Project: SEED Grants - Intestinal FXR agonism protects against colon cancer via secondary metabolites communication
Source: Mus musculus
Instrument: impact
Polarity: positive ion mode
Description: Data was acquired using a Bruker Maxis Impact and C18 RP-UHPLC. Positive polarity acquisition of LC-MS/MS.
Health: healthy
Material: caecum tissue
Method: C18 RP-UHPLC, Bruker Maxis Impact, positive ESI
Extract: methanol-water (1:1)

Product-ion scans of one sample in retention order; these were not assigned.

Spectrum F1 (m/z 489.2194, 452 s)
-----
105.069 : 100
119.048 : 14
249.111 : 11
106.074 : 9
121.063 : 5
487.373 : 3
111.045 : 3
79.058 : 2
171.079 : 2
309.147 : 2
129.053 : 2
487.317 : 2
-----

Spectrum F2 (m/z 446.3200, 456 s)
-----
136.075 : 100
165.052 : 77
182.079 : 45
147.042 : 18
123.043 : 14
119.046 : 10
137.079 : 8
121.104 : 6
183.077 : 5
148.048 : 4
166.055 : 4
443.331 : 4
298.250 : 3
91.061 : 3
191.143 : 3
246.033 : 3
253.194 : 3
96.055 : 3
107.088 : 2
359.029 : 2
411.355 : 2
95.085 : 2
-----

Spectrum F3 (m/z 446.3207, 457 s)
-----
136.074 : 100
165.053 : 84
182.078 : 24
123.042 : 17
119.048 : 10
166.058 : 9
147.042 : 8
298.253 : 7
137.077 : 5
443.327 : 5
135.116 : 5
169.009 : 4
183.076 : 4
430.328 : 4
95.046 : 4
121.061 : 4
91.052 : 4
303.187 : 3
401.756 : 3
240.263 : 3
148.047 : 3
441.708 : 3
-----

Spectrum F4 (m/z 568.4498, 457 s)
-----
368.347 : 100
311.292 : 25
369.351 : 22
312.292 : 12
568.446 : 10
102.090 : 7
328.316 : 6
184.073 : 4
308.234 : 4
123.117 : 4
370.356 : 4
394.360 : 4
241.158 : 4
127.036 : 3
566.446 : 3
175.148 : 3
312.364 : 3
137.095 : 3
395.362 : 2
185.870 : 2
373.870 : 2
325.652 : 2
-----

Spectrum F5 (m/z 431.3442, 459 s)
-----
151.074 : 100
429.278 : 18
152.075 : 14
335.186 : 12
200.149 : 11
134.106 : 9
294.940 : 8
277.040 : 8
163.074 : 7
205.184 : 7
322.267 : 7
188.995 : 7
306.133 : 7
156.076 : 6
360.999 : 6
142.077 : 6
328.146 : 6
249.956 : 6
205.023 : 6
148.955 : 6
171.834 : 6
350.203 : 6
-----

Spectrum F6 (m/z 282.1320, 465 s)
-----
222.113 : 100
252.120 : 85
215.104 : 57
207.090 : 47
231.119 : 41
223.116 : 37
214.095 : 34
229.118 : 32
200.080 : 22
209.105 : 22
208.098 : 17
201.090 : 17
202.102 : 14
183.091 : 12
216.113 : 12
208.881 : 12
169.083 : 11
228.891 : 10
226.890 : 10
233.109 : 10
180.080 : 9
206.082 : 9
-----

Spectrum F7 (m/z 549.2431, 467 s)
-----
549.243 : 100
521.246 : 42
531.284 : 11
493.249 : 10
522.249 : 9
421.229 : 9
513.277 : 8
532.292 : 7
127.036 : 6
533.288 : 6
494.251 : 5
461.184 : 4
515.266 : 4
531.237 : 4
449.228 : 4
420.230 : 4
475.209 : 3
447.206 : 3
514.290 : 3
406.212 : 3
433.196 : 3
495.266 : 3
-----

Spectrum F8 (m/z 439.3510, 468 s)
-----
203.177 : 100
189.162 : 51
191.177 : 40
201.162 : 21
149.131 : 16
204.179 : 16
135.115 : 14
147.116 : 13
161.128 : 13
133.100 : 12
205.191 : 12
121.099 : 11
119.085 : 10
107.084 : 10
109.100 : 10
163.145 : 10
249.181 : 9
175.147 : 8
177.161 : 7
190.166 : 7
123.115 : 7
215.174 : 7
-----

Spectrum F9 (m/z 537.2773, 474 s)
-----
537.277 : 100
509.281 : 46
510.284 : 14
437.266 : 12
521.246 : 10
522.263 : 8
435.249 : 8
463.240 : 6
145.081 : 5
508.242 : 5
422.248 : 4
523.253 : 4
449.219 : 4
511.290 : 3
438.265 : 3
299.190 : 3
244.901 : 3
493.245 : 3
423.214 : 2
436.264 : 2
447.289 : 2
209.013 : 2
-----

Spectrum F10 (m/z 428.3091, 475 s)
-----
120.079 : 100
324.273 : 25
166.084 : 23
121.082 : 10
266.279 : 6
131.047 : 5
95.084 : 5
103.054 : 5
133.099 : 4
165.089 : 4
325.265 : 4
109.099 : 3
317.192 : 3
167.087 : 3
81.070 : 3
278.275 : 3
249.161 : 2
149.064 : 2
284.235 : 2
216.140 : 2
112.085 : 2
326.272 : 2
-----

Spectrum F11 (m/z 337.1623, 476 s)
-----
189.004 : 100
174.988 : 84
185.005 : 58
140.982 : 58
149.009 : 48
142.996 : 42
170.994 : 42
199.023 : 40
167.002 : 39
163.004 : 38
130.998 : 38
203.017 : 32
190.997 : 31
201.005 : 29
186.986 : 28
169.017 : 28
165.002 : 27
161.007 : 27
225.035 : 26
151.003 : 26
212.030 : 25
167.034 : 25
-----

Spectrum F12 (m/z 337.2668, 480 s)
-----
189.003 : 100
140.982 : 66
174.988 : 55
161.008 : 39
185.007 : 32
130.998 : 32
203.016 : 30
151.005 : 28
153.991 : 27
199.022 : 27
170.997 : 25
171.009 : 24
149.008 : 24
172.988 : 23
165.009 : 21
169.008 : 19
176.980 : 19
142.975 : 19
157.010 : 18
182.993 : 17
337.264 : 17
154.997 : 17
-----

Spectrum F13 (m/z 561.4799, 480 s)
-----
561.480 : 100
543.470 : 15
405.366 : 15
321.276 : 13
293.246 : 13
109.100 : 12
391.353 : 11
95.084 : 11
307.260 : 10
173.130 : 10
273.123 : 9
449.358 : 9
149.129 : 9
279.227 : 9
445.358 : 8
419.383 : 8
135.117 : 8
299.133 : 7
435.341 : 7
463.373 : 7
151.147 : 6
544.469 : 6
-----

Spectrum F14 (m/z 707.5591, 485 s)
-----
566.542 : 100
567.547 : 34
184.074 : 23
340.317 : 11
568.546 : 8
322.315 : 4
189.164 : 4
185.074 : 4
186.071 : 3
280.298 : 3
184.107 : 2
421.280 : 2
634.255 : 2
361.837 : 2
548.531 : 2
-----

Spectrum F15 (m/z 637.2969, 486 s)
-----
581.235 : 100
525.173 : 42
393.081 : 40
337.020 : 34
582.239 : 33
637.296 : 23
469.111 : 10
526.177 : 10
147.115 : 7
394.083 : 6
583.242 : 6
239.043 : 4
338.025 : 4
295.106 : 2
-----

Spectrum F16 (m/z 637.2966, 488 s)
-----
581.235 : 100
525.174 : 48
337.020 : 47
393.082 : 37
582.238 : 24
637.299 : 23
147.115 : 8
469.116 : 8
239.044 : 7
526.177 : 6
394.081 : 6
338.023 : 5
295.104 : 5
583.248 : 5
527.179 : 4
538.510 : 3
355.031 : 3
395.086 : 3
-----

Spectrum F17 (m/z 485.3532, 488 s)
-----
485.354 : 100
219.076 : 22
158.060 : 16
132.041 : 11
130.060 : 6
157.072 : 6
174.057 : 4
242.076 : 4
145.013 : 4
424.333 : 4
227.889 : 4
169.001 : 4
202.055 : 4
244.877 : 4
303.170 : 4
391.247 : 4
211.146 : 4
240.231 : 3
215.108 : 3
179.179 : 3
460.728 : 3
293.215 : 3
-----

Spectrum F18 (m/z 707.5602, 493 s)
-----
566.542 : 100
567.546 : 49
184.072 : 26
340.314 : 13
322.306 : 9
549.539 : 6
568.551 : 5
185.073 : 5
341.318 : 4
548.532 : 3
566.652 : 3
548.478 : 3
595.307 : 2
-----

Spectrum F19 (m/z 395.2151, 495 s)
-----
174.988 : 100
189.004 : 75
191.000 : 33
170.992 : 31
191.014 : 27
176.984 : 27
177.001 : 24
148.963 : 23
203.020 : 23
145.014 : 22
116.983 : 21
367.193 : 21
199.025 : 20
173.009 : 20
185.007 : 19
167.035 : 18
178.999 : 18
161.009 : 16
130.998 : 15
209.080 : 15
187.023 : 15
134.993 : 14
-----

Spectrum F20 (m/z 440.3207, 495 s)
-----
440.323 : 100
284.236 : 17
305.277 : 12
158.031 : 10
176.990 : 10
151.053 : 8
324.272 : 8
137.058 : 8
161.026 : 7
199.072 : 7
240.089 : 7
150.057 : 6
340.336 : 6
162.999 : 5
172.076 : 5
138.098 : 5
283.170 : 5
205.191 : 5
224.244 : 5
221.126 : 5
268.209 : 5
157.012 : 5
-----

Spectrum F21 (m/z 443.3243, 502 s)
-----
284.237 : 100
298.249 : 41
443.322 : 34
226.250 : 31
340.312 : 15
285.241 : 15
172.077 : 13
158.060 : 9
426.294 : 9
116.052 : 8
267.211 : 7
397.312 : 7
250.248 : 7
165.090 : 7
117.056 : 6
339.214 : 6
99.025 : 6
345.802 : 5
321.201 : 5
201.161 : 5
294.311 : 5
341.320 : 5
-----

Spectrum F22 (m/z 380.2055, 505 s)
-----
189.003 : 100
174.988 : 70
199.025 : 67
185.011 : 57
203.020 : 54
170.992 : 39
181.049 : 30
149.010 : 30
191.001 : 22
205.014 : 22
130.999 : 22
176.986 : 22
163.004 : 20
157.013 : 20
153.023 : 20
167.035 : 20
217.033 : 20
355.190 : 17
179.033 : 17
213.042 : 17
145.014 : 16
187.003 : 16
-----

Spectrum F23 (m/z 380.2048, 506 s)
-----
189.004 : 100
174.987 : 77
199.023 : 63
185.008 : 60
203.019 : 50
170.994 : 45
190.999 : 30
142.998 : 30
130.998 : 27
157.014 : 27
181.048 : 23
161.010 : 23
195.064 : 22
153.020 : 22
140.985 : 19
149.009 : 18
145.015 : 18
213.039 : 18
167.033 : 17
217.036 : 17
186.998 : 14
184.986 : 13
-----

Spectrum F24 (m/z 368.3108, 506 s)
-----
140.069 : 100
368.312 : 78
128.069 : 40
290.283 : 23
350.300 : 22
240.266 : 17
112.075 : 15
110.060 : 10
304.293 : 8
122.059 : 8
141.073 : 6
111.042 : 5
141.052 : 5
332.296 : 5
82.063 : 4
128.092 : 4
308.301 : 4
161.138 : 4
83.075 : 4
123.046 : 4
129.069 : 4
129.051 : 3
-----

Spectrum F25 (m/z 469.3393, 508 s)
-----
324.270 : 100
469.338 : 40
158.062 : 34
266.286 : 26
325.271 : 19
307.244 : 14
366.325 : 11
195.070 : 9
267.140 : 9
249.108 : 9
310.248 : 8
290.288 : 8
264.269 : 8
154.085 : 8
125.041 : 8
281.221 : 8
423.333 : 7
121.108 : 7
123.114 : 7
393.029 : 7
267.280 : 7
424.335 : 7
-----

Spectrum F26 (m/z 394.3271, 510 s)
-----
140.069 : 100
394.326 : 92
128.069 : 31
266.278 : 17
376.314 : 16
166.086 : 12
110.058 : 11
112.075 : 11
141.053 : 7
129.071 : 5
141.074 : 5
122.055 : 5
316.299 : 4
94.065 : 4
333.338 : 4
366.338 : 3
109.101 : 3
332.324 : 3
377.322 : 3
108.079 : 3
96.078 : 3
330.311 : 3
-----

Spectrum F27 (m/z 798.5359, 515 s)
-----
538.512 : 100
539.516 : 48
326.298 : 11
540.525 : 10
520.497 : 7
184.067 : 6
308.292 : 6
327.307 : 5
292.996 : 2
521.508 : 2
518.666 : 2
284.300 : 2
294.266 : 2
-----

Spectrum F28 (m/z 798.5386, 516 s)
-----
538.511 : 100
539.517 : 39
326.300 : 13
540.518 : 7
520.504 : 7
327.302 : 5
521.505 : 5
465.336 : 2
328.304 : 2
531.681 : 2
-----

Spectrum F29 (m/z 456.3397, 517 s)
-----
120.080 : 100
166.085 : 40
298.254 : 22
121.082 : 10
133.101 : 5
149.055 : 5
140.105 : 5
103.055 : 5
175.144 : 4
123.115 : 4
131.045 : 4
273.252 : 4
247.236 : 4
299.259 : 4
274.043 : 3
168.094 : 3
147.123 : 3
262.249 : 3
345.308 : 3
243.876 : 3
176.001 : 3
240.261 : 3
-----

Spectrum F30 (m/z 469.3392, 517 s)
-----
324.267 : 100
266.280 : 36
469.338 : 28
158.061 : 26
325.268 : 16
307.247 : 13
423.334 : 10
366.328 : 9
95.084 : 9
116.051 : 8
93.074 : 7
308.246 : 6
320.320 : 6
406.301 : 5
290.278 : 5
326.266 : 5
159.059 : 5
335.241 : 5
352.256 : 5
126.091 : 5
247.238 : 5
141.076 : 5
-----

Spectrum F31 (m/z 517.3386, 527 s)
-----
324.268 : 100
517.336 : 39
414.332 : 28
266.281 : 27
120.080 : 23
325.266 : 18
206.060 : 13
116.053 : 12
368.326 : 12
415.331 : 12
267.285 : 10
307.240 : 10
174.089 : 8
281.220 : 7
166.084 : 6
326.260 : 6
121.102 : 6
264.265 : 6
369.332 : 5
471.332 : 5
324.316 : 5
97.119 : 5
-----

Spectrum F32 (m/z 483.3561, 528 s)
-----
324.269 : 100
483.356 : 26
172.078 : 19
325.271 : 19
380.350 : 18
266.283 : 17
116.051 : 12
334.348 : 9
267.283 : 6
437.349 : 6
290.281 : 6
307.246 : 5
264.264 : 5
140.104 : 4
466.327 : 4
99.025 : 4
281.228 : 4
278.280 : 3
97.011 : 3
109.096 : 3
326.272 : 3
101.044 : 3
-----

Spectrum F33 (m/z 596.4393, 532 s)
-----
437.352 : 100
438.355 : 42
324.270 : 31
307.250 : 18
335.240 : 18
266.283 : 15
325.265 : 12
245.183 : 10
334.357 : 10
494.428 : 10
113.041 : 9
493.441 : 8
392.325 : 8
437.419 : 7
223.153 : 7
273.255 : 7
86.099 : 7
373.183 : 7
184.950 : 7
513.538 : 7
123.116 : 6
466.329 : 6
-----

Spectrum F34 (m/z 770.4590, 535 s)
-----
264.265 : 100
204.085 : 63
186.074 : 47
144.064 : 28
126.055 : 21
265.268 : 19
628.586 : 15
282.275 : 15
168.065 : 14
205.087 : 13
610.583 : 12
629.604 : 10
187.080 : 10
252.260 : 10
138.051 : 9
262.249 : 9
263.253 : 8
407.170 : 7
127.037 : 7
298.012 : 6
611.598 : 6
284.278 : 6
-----

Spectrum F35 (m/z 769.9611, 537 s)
-----
204.083 : 100
264.265 : 80
186.074 : 51
144.064 : 33
126.053 : 27
282.275 : 23
628.585 : 23
265.267 : 17
629.598 : 13
127.037 : 11
138.054 : 11
187.076 : 10
630.607 : 9
262.243 : 8
184.077 : 7
109.029 : 6
234.103 : 6
613.599 : 6
205.087 : 5
179.107 : 5
610.579 : 5
600.603 : 5
-----

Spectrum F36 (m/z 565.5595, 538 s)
-----
282.275 : 100
310.305 : 63
283.282 : 30
311.313 : 18
281.294 : 16
299.299 : 11
565.559 : 10
327.336 : 9
309.323 : 7
284.816 : 7
300.316 : 6
285.096 : 5
378.697 : 5
93.071 : 5
530.766 : 5
441.809 : 5
153.991 : 4
267.113 : 4
521.856 : 4
435.333 : 4
327.903 : 4
231.092 : 4
-----

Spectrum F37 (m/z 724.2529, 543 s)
-----
683.226 : 100
685.224 : 43
684.230 : 35
686.227 : 15
667.192 : 7
184.075 : 7
668.198 : 5
627.163 : 4
101.072 : 3
669.192 : 3
685.106 : 2
703.228 : 2
415.101 : 2
141.069 : 2
-----

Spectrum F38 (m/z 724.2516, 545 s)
-----
683.227 : 100
685.224 : 53
684.229 : 27
184.075 : 16
686.217 : 9
667.197 : 7
669.191 : 7
668.221 : 4
687.220 : 4
359.042 : 4
415.100 : 3
701.242 : 3
685.143 : 3
711.859 : 3
215.089 : 3
284.834 : 3
629.157 : 2
708.576 : 2
302.819 : 2
722.593 : 2
690.838 : 2
-----

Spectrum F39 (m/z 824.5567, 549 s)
-----
252.266 : 100
494.283 : 65
253.266 : 45
286.066 : 42
313.266 : 19
495.277 : 18
824.556 : 17
566.549 : 16
184.068 : 14
350.245 : 14
305.974 : 13
567.577 : 12
476.277 : 12
271.285 : 12
266.281 : 11
561.501 : 10
496.284 : 10
282.284 : 9
821.520 : 9
287.072 : 8
477.282 : 8
508.295 : 8
-----

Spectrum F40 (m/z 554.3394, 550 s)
-----
310.251 : 100
554.340 : 77
409.321 : 62
355.272 : 58
172.079 : 58
156.083 : 44
317.096 : 37
154.068 : 25
356.277 : 18
118.033 : 12
311.255 : 12
410.328 : 12
510.349 : 9
453.290 : 9
271.091 : 9
173.079 : 8
225.099 : 8
157.085 : 8
508.337 : 7
372.237 : 6
454.297 : 6
299.087 : 6
-----

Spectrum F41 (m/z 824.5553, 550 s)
-----
252.268 : 100
494.283 : 68
184.071 : 24
270.272 : 24
495.287 : 24
566.547 : 19
286.068 : 16
283.024 : 9
253.271 : 8
350.249 : 8
783.764 : 8
476.268 : 7
110.071 : 7
274.815 : 7
554.378 : 6
370.164 : 6
152.064 : 6
509.375 : 5
125.096 : 5
126.081 : 5
822.576 : 5
342.261 : 5
-----

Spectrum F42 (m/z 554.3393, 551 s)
-----
310.253 : 100
554.338 : 85
172.076 : 71
355.274 : 59
409.317 : 46
156.083 : 31
410.324 : 28
154.066 : 25
317.093 : 25
311.259 : 20
216.044 : 15
356.276 : 13
453.289 : 11
146.025 : 10
299.089 : 10
510.352 : 10
118.032 : 10
436.364 : 8
138.088 : 8
173.075 : 7
266.100 : 7
312.249 : 6
-----

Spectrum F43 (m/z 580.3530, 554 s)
-----
336.268 : 100
580.355 : 84
381.290 : 75
172.077 : 65
156.083 : 47
337.274 : 42
118.031 : 25
154.067 : 22
435.338 : 21
317.095 : 17
436.345 : 15
114.038 : 14
382.290 : 11
273.101 : 11
271.086 : 10
138.090 : 10
318.095 : 10
479.304 : 8
251.927 : 8
437.337 : 7
534.357 : 7
338.273 : 7
-----

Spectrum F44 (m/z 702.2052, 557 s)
-----
355.065 : 100
359.026 : 63
299.059 : 58
223.062 : 51
184.074 : 34
356.069 : 33
285.005 : 29
360.029 : 26
429.084 : 22
167.053 : 22
373.077 : 21
300.062 : 17
341.014 : 17
225.041 : 16
430.085 : 16
281.049 : 15
303.018 : 13
297.078 : 13
357.066 : 13
266.997 : 11
361.019 : 11
286.002 : 10
-----

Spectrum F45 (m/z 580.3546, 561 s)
-----
336.269 : 100
172.078 : 70
381.287 : 58
580.351 : 51
435.339 : 44
337.273 : 39
317.097 : 31
118.031 : 26
154.067 : 24
156.082 : 23
382.293 : 19
534.376 : 18
173.080 : 12
436.339 : 11
218.049 : 9
183.067 : 9
338.271 : 8
536.352 : 6
188.058 : 6
318.102 : 6
335.303 : 6
462.348 : 5
-----

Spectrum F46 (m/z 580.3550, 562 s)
-----
336.270 : 100
172.077 : 91
580.351 : 70
381.289 : 56
435.336 : 37
156.083 : 36
154.065 : 27
337.273 : 23
317.096 : 22
479.313 : 20
436.343 : 16
536.365 : 15
271.088 : 13
462.348 : 9
146.025 : 8
382.294 : 8
336.319 : 7
318.097 : 7
198.198 : 7
118.038 : 7
347.828 : 6
273.109 : 6
-----

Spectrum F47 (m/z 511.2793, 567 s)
-----
142.938 : 100
160.946 : 11
135.119 : 8
144.934 : 8
271.244 : 7
426.998 : 7
264.244 : 7
233.064 : 6
445.136 : 6
449.281 : 6
243.111 : 6
173.054 : 6
198.051 : 6
237.122 : 6
343.127 : 5
324.206 : 5
-----

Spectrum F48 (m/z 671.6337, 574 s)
-----
282.275 : 100
652.617 : 80
300.288 : 48
264.266 : 48
653.626 : 41
283.279 : 22
634.608 : 22
265.251 : 20
301.291 : 17
252.270 : 13
370.361 : 12
314.303 : 11
616.606 : 9
635.617 : 8
296.292 : 7
266.254 : 7
651.683 : 7
654.615 : 7
254.282 : 6
357.275 : 6
653.701 : 6
650.617 : 6
-----

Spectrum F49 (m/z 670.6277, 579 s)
-----
282.274 : 100
300.288 : 78
652.618 : 49
264.266 : 38
265.251 : 32
653.622 : 27
283.284 : 23
252.266 : 18
649.625 : 14
634.613 : 13
301.290 : 12
370.363 : 11
616.602 : 10
318.290 : 9
654.624 : 9
296.288 : 8
635.619 : 8
443.305 : 7
650.630 : 7
254.282 : 7
349.338 : 6
247.240 : 6
-----

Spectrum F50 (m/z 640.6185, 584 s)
-----
282.276 : 100
622.604 : 89
300.292 : 76
264.265 : 65
623.612 : 41
252.265 : 25
265.260 : 22
605.608 : 20
283.271 : 16
604.604 : 14
109.101 : 13
318.301 : 13
237.217 : 12
250.255 : 11
640.620 : 10
340.359 : 10
310.305 : 9
328.330 : 9
106.053 : 8
284.816 : 7
301.291 : 7
247.251 : 6
-----

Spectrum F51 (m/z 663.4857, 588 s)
-----
663.485 : 100
421.264 : 21
576.457 : 18
577.456 : 5
422.269 : 5
403.254 : 4
645.473 : 3
128.033 : 3
334.231 : 3
646.479 : 2
558.440 : 2
435.275 : 2
578.458 : 2
648.613 : 2
601.494 : 1
417.266 : 1
265.265 : 1
300.285 : 1
264.269 : 1
184.887 : 1
335.238 : 1
262.251 : 1
-----

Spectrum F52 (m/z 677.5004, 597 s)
-----
677.503 : 100
435.279 : 19
590.471 : 9
591.469 : 5
659.488 : 5
436.279 : 3
615.494 : 3
572.459 : 2
660.507 : 2
546.462 : 1
109.100 : 1
592.474 : 1
573.464 : 1
573.500 : 1
190.899 : 1
348.252 : 1
168.082 : 1
296.305 : 1
417.282 : 1
675.455 : 1
373.274 : 1
235.103 : 1
-----

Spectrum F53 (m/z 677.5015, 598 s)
-----
677.501 : 100
435.279 : 18
590.472 : 14
591.471 : 9
659.492 : 7
128.032 : 6
436.280 : 4
572.461 : 3
417.269 : 3
348.245 : 2
660.496 : 2
544.466 : 1
437.293 : 1
545.462 : 1
418.278 : 1
405.269 : 1
414.295 : 1
633.509 : 1
592.465 : 1
145.065 : 1
615.496 : 1
573.467 : 1
-----

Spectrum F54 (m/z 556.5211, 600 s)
-----
538.512 : 100
270.275 : 53
284.290 : 46
252.265 : 42
520.507 : 39
539.521 : 34
497.349 : 25
266.279 : 20
267.276 : 13
521.500 : 13
268.264 : 10
151.046 : 10
288.289 : 9
240.264 : 9
498.356 : 9
84.046 : 9
302.303 : 9
313.291 : 8
294.277 : 7
109.113 : 7
172.083 : 7
271.280 : 7
-----

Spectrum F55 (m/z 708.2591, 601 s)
-----
667.232 : 100
669.232 : 69
668.233 : 39
670.232 : 17
685.239 : 14
651.196 : 10
653.195 : 8
687.241 : 6
671.212 : 6
667.738 : 6
433.113 : 5
708.259 : 4
383.075 : 4
333.066 : 4
611.180 : 4
686.247 : 3
668.735 : 3
299.026 : 3
652.208 : 3
434.121 : 3
335.058 : 3
184.885 : 2
-----

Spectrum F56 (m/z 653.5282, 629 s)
-----
653.531 : 100
339.249 : 20
253.275 : 8
525.342 : 8
264.266 : 8
265.265 : 8
586.510 : 8
216.093 : 7
331.142 : 7
284.271 : 7
203.018 : 7
380.899 : 7
463.237 : 6
204.004 : 6
313.277 : 6
115.040 : 6
405.376 : 6
449.935 : 6
242.855 : 6
570.968 : 6
246.100 : 5
369.194 : 5
-----

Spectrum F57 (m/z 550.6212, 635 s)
-----
550.621 : 100
268.268 : 10
298.345 : 7
200.971 : 5
127.084 : 5
156.945 : 4
258.098 : 4
258.818 : 4
264.261 : 4
-----

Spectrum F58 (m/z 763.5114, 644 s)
-----
101.071 : 100
644.584 : 28
645.598 : 18
706.639 : 8
214.076 : 7
97.078 : 7
541.813 : 6
266.787 : 6
346.237 : 6
411.366 : 6
591.316 : 5
360.099 : 5
607.410 : 5
432.118 : 5
112.964 : 5
-----

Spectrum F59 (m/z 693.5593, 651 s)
-----
693.559 : 100
353.274 : 15
197.074 : 10
142.939 : 7
180.861 : 7
173.092 : 7
226.066 : 7
203.055 : 7
140.906 : 6
535.045 : 6
690.571 : 6
216.919 : 6
-----

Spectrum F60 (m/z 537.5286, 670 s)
-----
282.277 : 100
281.291 : 19
299.303 : 18
283.278 : 15
300.304 : 4
254.244 : 3
479.263 : 2
-----

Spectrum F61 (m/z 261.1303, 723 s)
-----
261.129 : 100
162.103 : 11
161.090 : 10
149.056 : 9
184.097 : 9
136.101 : 7
132.057 : 7
179.153 : 7
189.120 : 6
259.115 : 5
259.136 : 5
187.070 : 5
93.071 : 5
107.050 : 5
203.077 : 5
137.157 : 5
137.091 : 5
169.086 : 5
259.159 : 5
159.091 : 4
204.023 : 4
164.116 : 4
-----

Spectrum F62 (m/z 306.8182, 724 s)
-----
305.157 : 100
304.294 : 14
305.295 : 9
140.908 : 7
103.030 : 6
197.126 : 6
234.166 : 5
166.166 : 5
232.115 : 5
213.240 : 5
-----

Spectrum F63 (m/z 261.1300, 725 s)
-----
261.129 : 100
203.081 : 6
179.128 : 6
136.080 : 6
105.076 : 6
218.115 : 6
121.066 : 5
189.090 : 5
218.149 : 5
202.042 : 4
119.083 : 4
145.070 : 4
222.121 : 4
173.090 : 4
123.047 : 4
190.874 : 4
217.092 : 4
150.098 : 4
158.096 : 4
201.076 : 4
143.089 : 4
131.082 : 4
-----
